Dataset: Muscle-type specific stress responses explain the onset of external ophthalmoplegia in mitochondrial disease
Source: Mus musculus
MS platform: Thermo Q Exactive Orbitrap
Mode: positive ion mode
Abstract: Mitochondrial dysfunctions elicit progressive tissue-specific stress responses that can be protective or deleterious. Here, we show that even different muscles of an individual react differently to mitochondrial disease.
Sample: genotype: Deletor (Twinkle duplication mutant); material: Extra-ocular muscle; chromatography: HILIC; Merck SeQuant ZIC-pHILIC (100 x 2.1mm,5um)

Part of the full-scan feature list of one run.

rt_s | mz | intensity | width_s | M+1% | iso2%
383 | 384.203 | 4.1e5 | 26 | 22 | -
383 | 139.098 | 2.7e5 | 23 | - | -
383 | 55.055 | 9.4e4 | 25 | - | -
383 | 118.082 | 9.3e4 | 6 | - | -
384 | 71.049 | 1.4e6 | 4 | - | -
384 | 303.122 | 6.0e5 | 21 | 16 | -
384 | 241.102 | 3.0e5 | 18 | - | -
384 | 311.101 | 2.0e5 | 19 | - | -
384 | 89.071 | 1.6e5 | 39 | - | -
384 | 261.088 | 1.5e5 | 16 | - | -
384 | 477.205 | 1.4e5 | 8 | - | -
384 | 191.111 | 1.4e5 | 39 | - | -
384 | 417.178 | 1.2e5 | 22 | - | -
384 | 371.315 | 1.2e5 | 28 | - | -
384 | 300.157 | 1.1e5 | 21 | - | -
384 | 82.065 | 1.1e5 | 39 | - | -
385 | 64.016 | 1.6e5 | 34 | - | -
386 | 254.141 | 3.7e5 | 27 | - | -
386 | 137.077 | 3.0e5 | 12 | - | -
386 | 318.100 | 1.6e5 | 22 | - | -
386 | 450.194 | 1.5e5 | 11 | - | -
386 | 161.100 | 1.2e5 | 26 | - | -
386 | 248.201 | 8.8e4 | 15 | - | -
387 | 302.125 | 1.5e6 | 19 | - | -
387 | 281.105 | 9.4e4 | 19 | - | -
388 | 225.132 | 2.2e5 | 143 | - | -
388 | 342.169 | 1.1e5 | 18 | - | -
388 | 439.160 | 1.1e5 | 18 | - | -
390 | 138.043 | 1.8e6 | 7 | - | -
390 | 137.039 | 1.0e6 | 14 | - | -
390 | 237.114 | 1.9e5 | 25 | - | -
390 | 132.077 | 1.6e5 | 18 | - | -
390 | 67.029 | 1.4e5 | 40 | - | -
390 | 375.144 | 1.1e5 | 16 | - | -
391 | 82.053 | 1.4e6 | 22 | - | -
391 | 58.065 | 2.3e5 | 7 | - | -
392 | 165.076 | 2.0e5 | 21 | - | -
393 | 187.108 | 6.1e5 | 26 | - | -
393 | 280.138 | 5.6e5 | 20 | - | -
393 | 250.105 | 4.8e5 | 22 | - | -
393 | 217.118 | 2.8e5 | 20 | - | -
393 | 186.087 | 2.8e5 | 19 | - | -
393 | 303.129 | 2.2e5 | 14 | - | -
393 | 299.170 | 2.0e5 | 36 | - | -
393 | 307.151 | 2.0e5 | 25 | - | -
393 | 253.144 | 1.7e5 | 25 | - | -
393 | 200.054 | 1.4e5 | 21 | - | -
393 | 423.183 | 8.9e4 | 13 | - | -
394 | 159.028 | 1.5e6 | 22 | - | -
394 | 266.123 | 1.7e5 | 13 | - | -
394 | 137.216 | 1.6e5 | 15 | - | -
394 | 137.027 | 1.4e5 | 15 | - | -
394 | 137.068 | 1.2e5 | 20 | - | -
395 | 137.036 | 3.4e5 | 12 | - | -
395 | 146.081 | 2.7e5 | 19 | - | -
395 | 137.058 | 2.1e5 | 12 | - | -
395 | 160.062 | 1.9e5 | 10 | - | -
395 | 59.073 | 1.3e5 | 18 | - | -
395 | 148.133 | 1.1e5 | 19 | - | -
395 | 218.175 | 9.6e4 | 15 | - | -
397 | 198.087 | 1.2e6 | 18 | 8 | -
397 | 178.072 | 5.1e5 | 14 | - | -
397 | 329.005 | 5.0e5 | 147 | - | -
397 | 182.104 | 3.4e5 | 17 | - | -
397 | 128.071 | 2.2e5 | 20 | - | -
397 | 248.237 | 2.0e5 | 39 | - | -
397 | 55.029 | 1.5e5 | 7 | - | -
397 | 331.002 | 1.4e5 | 53 | - | -
397 | 264.124 | 1.2e5 | 74 | - | -
397 | 332.185 | 9.9e4 | 62 | - | -
397 | 145.061 | 9.6e4 | 20 | - | -
397 | 296.070 | 9.5e4 | 16 | - | -
397 | 267.159 | 9.4e4 | 71 | - | -
398 | 163.133 | 4.8e5 | 55 | - | -
398 | 219.098 | 3.8e5 | 16 | - | -
398 | 191.085 | 2.7e5 | 19 | - | -
398 | 212.118 | 2.7e5 | 86 | - | -
398 | 104.107 | 2.3e5 | 16 | - | -
398 | 243.170 | 9.8e4 | 26 | - | -
398 | 110.035 | 9.5e4 | 14 | - | -
398 | 119.083 | 9.0e4 | 14 | - | -
399 | 139.050 | 5.5e5 | 15 | - | -
399 | 154.072 | 4.5e5 | 15 | - | -
399 | 119.035 | 3.9e5 | 16 | - | -
399 | 311.040 | 3.3e5 | 20 | - | -
399 | 84.044 | 1.7e5 | 10 | - | -
399 | 213.123 | 1.2e5 | 23 | - | -
399 | 143.107 | 8.7e4 | 19 | - | -
400 | 132.102 | 1.9e6 | 18 | - | -
400 | 295.066 | 8.0e5 | 17 | - | -
400 | 193.144 | 3.2e5 | 60 | - | -
400 | 157.097 | 2.6e5 | 20 | - | -
400 | 139.046 | 2.5e5 | 12 | - | -
400 | 200.085 | 1.8e5 | 20 | - | -
400 | 73.065 | 1.5e5 | 30 | - | -
400 | 180.159 | 1.4e5 | 9 | - | -
400 | 85.028 | 1.2e5 | 10 | - | -
400 | 235.154 | 1.2e5 | 9 | - | -
400 | 246.124 | 1.2e5 | 19 | - | -
400 | 224.114 | 1.1e5 | 22 | - | -
